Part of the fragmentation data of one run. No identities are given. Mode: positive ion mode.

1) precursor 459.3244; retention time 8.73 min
{320.862, 710}
{359.244, 527}
{428.253, 861}
{456.221, 484}
{456.335, 646}
{456.744, 592}
{457.216, 549}
{457.313, 699}
{457.348, 1593}
{459.323, 10000}

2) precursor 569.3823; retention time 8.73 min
{226.950, 3792}
{227.952, 1080}
{294.938, 1389}
{362.927, 3464}
{363.925, 1527}
{375.236, 909}
{430.913, 3723}
{436.850, 1012}
{566.613, 944}
{569.381, 10000}

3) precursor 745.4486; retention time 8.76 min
{229.077, 4243}
{301.210, 2568}
{369.167, 1863}
{421.216, 2795}
{519.365, 6333}
{643.459, 2216}
{677.462, 4285}
{678.463, 3250}
{699.437, 10000}
{700.453, 3955}

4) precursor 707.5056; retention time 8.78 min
{199.058, 609}
{226.955, 666}
{291.157, 537}
{430.928, 690}
{467.538, 594}
{519.364, 770}
{660.461, 585}
{664.463, 577}
{705.485, 1636}
{707.506, 10000}

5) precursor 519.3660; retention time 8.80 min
{137.056, 169}
{143.093, 173}
{158.969, 176}
{185.902, 217}
{284.289, 176}
{313.274, 173}
{317.156, 184}
{335.257, 191}
{517.372, 342}
{519.366, 10000}

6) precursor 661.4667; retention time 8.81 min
{313.276, 934}
{405.225, 1194}
{519.366, 3591}
{520.369, 2279}
{521.377, 917}
{615.421, 2372}
{643.459, 1287}
{644.459, 1548}
{659.443, 1060}
{661.464, 10000}

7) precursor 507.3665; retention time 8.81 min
{232.132, 384}
{270.317, 437}
{365.387, 410}
{437.364, 424}
{463.351, 498}
{474.295, 337}
{504.805, 397}
{505.317, 787}
{505.349, 626}
{507.365, 10000}

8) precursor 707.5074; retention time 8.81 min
{158.959, 1471}
{363.182, 1785}
{479.307, 1840}
{491.302, 1172}
{503.294, 2397}
{507.334, 1185}
{605.402, 1581}
{606.410, 1322}
{705.479, 2057}
{707.506, 10000}

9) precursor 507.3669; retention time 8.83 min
{207.063, 410}
{257.235, 385}
{270.323, 486}
{283.038, 435}
{301.191, 435}
{397.225, 385}
{432.957, 486}
{505.351, 653}
{505.430, 737}
{507.365, 10000}

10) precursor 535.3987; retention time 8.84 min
{195.106, 592}
{305.220, 552}
{322.311, 512}
{329.242, 612}
{465.215, 803}
{489.353, 994}
{504.307, 542}
{533.380, 10000}
{533.839, 512}
{535.398, 5000}

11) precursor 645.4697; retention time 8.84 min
{155.080, 853}
{193.118, 969}
{307.140, 833}
{333.279, 2656}
{441.288, 814}
{586.386, 833}
{602.401, 1047}
{604.159, 833}
{643.442, 2693}
{645.468, 10000}

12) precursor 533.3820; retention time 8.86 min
{131.082, 508}
{185.143, 499}
{221.115, 617}
{270.336, 454}
{335.256, 490}
{465.216, 1670}
{507.316, 445}
{530.550, 481}
{531.376, 626}
{533.380, 10000}

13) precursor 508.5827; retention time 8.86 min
{195.112, 826}
{228.267, 577}
{255.158, 554}
{284.289, 543}
{306.907, 826}
{397.230, 746}
{469.331, 543}
{475.296, 543}
{506.552, 588}
{508.582, 10000}

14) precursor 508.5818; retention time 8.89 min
{133.134, 553}
{255.162, 528}
{371.172, 528}
{393.970, 695}
{490.361, 579}
{503.873, 566}
{505.333, 579}
{505.369, 553}
{506.804, 528}
{508.579, 10000}

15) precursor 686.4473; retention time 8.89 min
{226.953, 2446}
{311.189, 865}
{411.233, 999}
{545.384, 1115}
{587.377, 932}
{621.397, 932}
{650.968, 1015}
{683.621, 898}
{684.484, 1381}
{686.445, 10000}

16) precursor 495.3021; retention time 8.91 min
{158.960, 62}
{226.952, 497}
{362.928, 63}
{381.302, 68}
{492.550, 91}
{493.350, 60}
{493.548, 53}
{495.301, 10000}

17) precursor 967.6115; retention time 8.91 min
{226.953, 2546}
{362.924, 1460}
{430.918, 1305}
{494.566, 7280}
{495.299, 10000}
{495.561, 3804}
{496.301, 3245}
{496.573, 1708}
{497.303, 1025}
{967.613, 3074}

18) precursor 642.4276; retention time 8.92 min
{175.084, 635}
{226.951, 549}
{294.944, 513}
{313.277, 732}
{392.842, 549}
{462.334, 610}
{472.311, 684}
{639.965, 598}
{640.446, 562}
{642.425, 10000}

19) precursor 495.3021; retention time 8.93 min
{158.966, 242}
{226.953, 2009}
{270.319, 130}
{362.924, 464}
{381.302, 184}
{430.919, 123}
{452.487, 128}
{492.552, 531}
{493.560, 116}
{495.304, 10000}

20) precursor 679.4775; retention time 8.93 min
{211.057, 634}
{226.953, 673}
{407.279, 546}
{519.371, 945}
{559.401, 775}
{642.429, 794}
{642.929, 1116}
{643.457, 775}
{677.465, 2393}
{679.478, 10000}

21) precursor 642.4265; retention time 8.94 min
{226.954, 1440}
{301.179, 1837}
{329.247, 1232}
{331.191, 1461}
{332.186, 1086}
{606.392, 1064}
{606.976, 1127}
{631.466, 1169}
{640.443, 1315}
{642.428, 10000}

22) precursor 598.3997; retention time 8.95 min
{158.964, 1247}
{226.954, 1270}
{298.357, 584}
{362.929, 1461}
{430.913, 1180}
{533.384, 1595}
{534.387, 742}
{587.915, 753}
{596.698, 696}
{598.400, 10000}

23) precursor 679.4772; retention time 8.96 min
{226.952, 928}
{407.273, 668}
{477.350, 494}
{519.370, 1060}
{559.394, 596}
{642.432, 800}
{642.927, 1055}
{645.472, 602}
{677.463, 2544}
{679.478, 10000}

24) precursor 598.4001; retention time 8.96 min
{158.964, 1149}
{226.951, 1665}
{283.288, 687}
{362.927, 784}
{430.916, 1267}
{531.408, 666}
{533.388, 709}
{563.855, 762}
{587.420, 902}
{598.399, 10000}

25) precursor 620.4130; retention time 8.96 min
{146.118, 1613}
{146.138, 1097}
{294.939, 1161}
{320.281, 1720}
{431.003, 1097}
{519.365, 1097}
{617.418, 1097}
{618.434, 1290}
{618.599, 1118}
{620.412, 10000}

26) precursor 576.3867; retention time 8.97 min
{166.053, 411}
{359.707, 425}
{373.175, 367}
{420.792, 346}
{439.257, 620}
{519.458, 461}
{542.350, 353}
{573.415, 1246}
{574.413, 497}
{576.386, 10000}

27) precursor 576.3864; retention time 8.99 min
{226.948, 1083}
{441.331, 771}
{442.868, 500}
{542.857, 492}
{565.891, 771}
{573.354, 640}
{573.409, 574}
{573.491, 509}
{574.420, 689}
{576.383, 10000}

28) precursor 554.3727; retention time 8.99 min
{149.058, 536}
{226.948, 629}
{328.703, 495}
{352.917, 516}
{507.567, 475}
{518.884, 485}
{518.947, 547}
{519.840, 485}
{551.897, 640}
{554.370, 10000}

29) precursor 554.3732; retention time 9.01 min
{135.052, 389}
{203.096, 418}
{358.258, 525}
{380.283, 496}
{476.208, 418}
{543.488, 399}
{543.873, 564}
{544.380, 418}
{551.460, 428}
{554.369, 10000}

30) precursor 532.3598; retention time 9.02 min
{226.953, 600}
{264.109, 382}
{294.951, 306}
{358.770, 312}
{362.928, 535}
{521.372, 312}
{521.866, 359}
{525.534, 300}
{530.377, 788}
{532.356, 10000}

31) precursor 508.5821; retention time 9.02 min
{184.986, 515}
{240.228, 463}
{359.276, 494}
{399.760, 483}
{442.870, 463}
{469.366, 463}
{469.802, 483}
{505.350, 576}
{506.536, 453}
{508.583, 10000}

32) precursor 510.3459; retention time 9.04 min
{210.111, 454}
{256.301, 346}
{289.203, 317}
{306.893, 403}
{414.269, 353}
{455.831, 317}
{492.821, 324}
{502.081, 389}
{508.582, 7808}
{510.345, 10000}

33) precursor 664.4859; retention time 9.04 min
{158.962, 3315}
{226.952, 3199}
{294.942, 2152}
{351.218, 2268}
{377.260, 2414}
{430.917, 2006}
{575.396, 3401}
{661.463, 6455}
{662.465, 3955}
{664.482, 10000}

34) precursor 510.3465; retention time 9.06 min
{210.114, 386}
{252.866, 454}
{268.289, 401}
{441.336, 583}
{463.311, 787}
{464.520, 462}
{507.794, 409}
{508.580, 10000}
{508.699, 401}
{510.346, 4678}

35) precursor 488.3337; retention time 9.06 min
{204.065, 476}
{216.920, 616}
{325.841, 511}
{351.696, 476}
{423.306, 523}
{430.907, 616}
{485.393, 987}
{485.843, 511}
{486.507, 1080}
{488.333, 10000}

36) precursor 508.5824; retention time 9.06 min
{221.211, 564}
{254.282, 363}
{389.175, 451}
{417.743, 395}
{442.331, 419}
{463.314, 596}
{466.330, 564}
{472.118, 435}
{499.351, 435}
{508.582, 10000}

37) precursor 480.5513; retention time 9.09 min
{95.028, 632}
{172.108, 479}
{242.284, 915}
{243.938, 610}
{431.250, 501}
{444.309, 741}
{445.308, 566}
{445.804, 512}
{477.328, 719}
{480.551, 10000}

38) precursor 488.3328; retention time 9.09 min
{210.119, 1245}
{216.923, 1287}
{226.950, 1920}
{351.203, 1013}
{363.271, 949}
{429.351, 907}
{485.367, 1941}
{486.367, 2068}
{486.502, 1836}
{488.331, 10000}

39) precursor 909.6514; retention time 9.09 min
{226.950, 4138}
{362.927, 1344}
{537.221, 1212}
{555.236, 1476}
{581.215, 1265}
{631.242, 1647}
{632.263, 1172}
{634.885, 1476}
{702.868, 1212}
{909.648, 10000}

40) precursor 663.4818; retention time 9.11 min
{207.097, 471}
{226.949, 1211}
{362.926, 715}
{430.911, 674}
{519.367, 1401}
{524.828, 508}
{534.385, 500}
{660.458, 431}
{661.463, 1223}
{663.480, 10000}

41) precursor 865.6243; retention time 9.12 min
{158.964, 1829}
{184.896, 1190}
{226.953, 3855}
{295.183, 1366}
{362.936, 1982}
{441.305, 1234}
{498.896, 1498}
{566.884, 2534}
{685.458, 1256}
{865.615, 10000}

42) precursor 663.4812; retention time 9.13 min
{226.948, 2034}
{263.131, 1128}
{362.926, 1675}
{407.280, 1880}
{430.914, 974}
{489.353, 1128}
{519.364, 2803}
{660.448, 1213}
{661.466, 2461}
{663.476, 10000}

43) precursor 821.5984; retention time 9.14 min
{226.949, 1552}
{240.021, 841}
{353.182, 916}
{354.897, 972}
{429.110, 841}
{540.244, 991}
{583.878, 841}
{817.474, 841}
{817.741, 841}
{821.594, 10000}

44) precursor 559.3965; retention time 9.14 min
{97.101, 801}
{146.115, 801}
{226.952, 1641}
{247.141, 1145}
{352.801, 859}
{359.249, 744}
{427.265, 916}
{510.339, 782}
{557.409, 1164}
{559.394, 10000}

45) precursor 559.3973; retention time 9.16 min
{193.085, 875}
{230.929, 958}
{270.978, 938}
{289.145, 1083}
{292.975, 1000}
{357.905, 1063}
{360.343, 1188}
{488.776, 1063}
{555.844, 896}
{559.396, 10000}

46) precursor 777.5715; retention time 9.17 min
{158.961, 974}
{200.954, 885}
{226.955, 1841}
{251.058, 832}
{283.128, 920}
{513.570, 991}
{522.695, 885}
{703.870, 885}
{774.872, 1027}
{777.566, 10000}

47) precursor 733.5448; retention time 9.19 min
{158.964, 1689}
{226.953, 4866}
{227.969, 1289}
{362.928, 2888}
{389.182, 1155}
{430.911, 2422}
{431.916, 1289}
{479.289, 1089}
{662.475, 1689}
{733.542, 10000}

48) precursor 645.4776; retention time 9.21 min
{107.087, 934}
{226.955, 2588}
{306.897, 1459}
{320.870, 1595}
{333.196, 1420}
{429.272, 1284}
{642.428, 1070}
{642.939, 1635}
{643.455, 2024}
{645.486, 10000}

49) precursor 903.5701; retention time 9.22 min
{226.952, 10000}
{227.956, 1838}
{362.926, 2075}
{573.241, 1720}
{576.255, 1838}
{623.287, 4111}
{624.282, 1680}
{770.846, 1897}
{901.585, 3281}
{903.576, 4783}

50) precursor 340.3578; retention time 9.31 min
{184.888, 547}
{236.244, 597}
{239.162, 455}
{285.293, 435}
{298.304, 385}
{321.307, 354}
{338.343, 2125}
{340.357, 10000}

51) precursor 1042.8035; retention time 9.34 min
{158.966, 1489}
{226.950, 10000}
{263.837, 1287}
{294.939, 1332}
{362.927, 1964}
{378.308, 1106}
{566.890, 1377}
{634.876, 1196}
{770.840, 3069}
{906.835, 1174}

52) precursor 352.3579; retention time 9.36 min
{158.959, 677}
{166.156, 401}
{237.106, 490}
{284.824, 508}
{285.301, 428}
{306.313, 401}
{314.195, 437}
{327.069, 464}
{350.249, 428}
{352.357, 10000}

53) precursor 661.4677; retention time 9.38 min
{158.967, 1444}
{226.949, 3318}
{405.225, 1512}
{430.918, 2302}
{456.840, 2302}
{524.824, 3521}
{534.376, 1489}
{575.396, 2212}
{593.430, 1558}
{661.465, 10000}

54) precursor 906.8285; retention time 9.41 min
{226.950, 10000}
{362.923, 6753}
{430.915, 4187}
{441.300, 4004}
{566.887, 6040}
{634.873, 9473}
{702.870, 4370}
{770.845, 6660}
{903.564, 8008}
{904.563, 8193}

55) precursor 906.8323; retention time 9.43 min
{226.951, 10000}
{362.926, 1932}
{498.904, 1846}
{566.886, 1932}
{634.873, 2394}
{702.861, 2917}
{770.847, 2468}
{838.841, 1733}
{903.560, 5513}
{904.569, 3652}

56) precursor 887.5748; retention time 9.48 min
{226.948, 2817}
{430.912, 1697}
{531.233, 1450}
{548.263, 1997}
{591.256, 3311}
{608.289, 2244}
{609.266, 1929}
{885.553, 4050}
{885.745, 1272}
{887.572, 10000}

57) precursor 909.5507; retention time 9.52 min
{158.962, 1799}
{226.951, 10000}
{362.926, 1885}
{430.915, 3618}
{494.569, 2206}
{498.904, 3040}
{537.222, 2505}
{634.874, 2034}
{702.868, 2441}
{770.852, 2742}

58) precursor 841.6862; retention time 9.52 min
{158.964, 2534}
{226.952, 10000}
{291.191, 2330}
{362.924, 3215}
{430.915, 4812}
{566.888, 5542}
{634.875, 2211}
{702.858, 2585}
{839.672, 6411}
{841.687, 2007}

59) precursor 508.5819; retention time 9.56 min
{254.301, 497}
{301.903, 567}
{355.224, 508}
{371.146, 508}
{372.170, 615}
{441.296, 839}
{505.408, 532}
{505.439, 532}
{506.567, 709}
{508.582, 10000}

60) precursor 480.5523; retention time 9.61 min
{158.106, 1309}
{184.896, 920}
{226.948, 920}
{265.167, 859}
{285.302, 880}
{411.136, 859}
{441.293, 2107}
{445.281, 818}
{478.540, 961}
{480.547, 10000}

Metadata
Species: Cyanobacteria
Mass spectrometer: maXis
Preparation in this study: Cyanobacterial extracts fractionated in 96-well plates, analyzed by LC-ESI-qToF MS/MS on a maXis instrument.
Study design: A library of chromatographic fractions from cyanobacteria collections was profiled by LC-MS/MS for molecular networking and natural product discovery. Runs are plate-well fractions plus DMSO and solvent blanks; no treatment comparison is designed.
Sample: method: LC-ESI-qToF MS/MS, maXis
Study: Cyanobacteria
MassIVE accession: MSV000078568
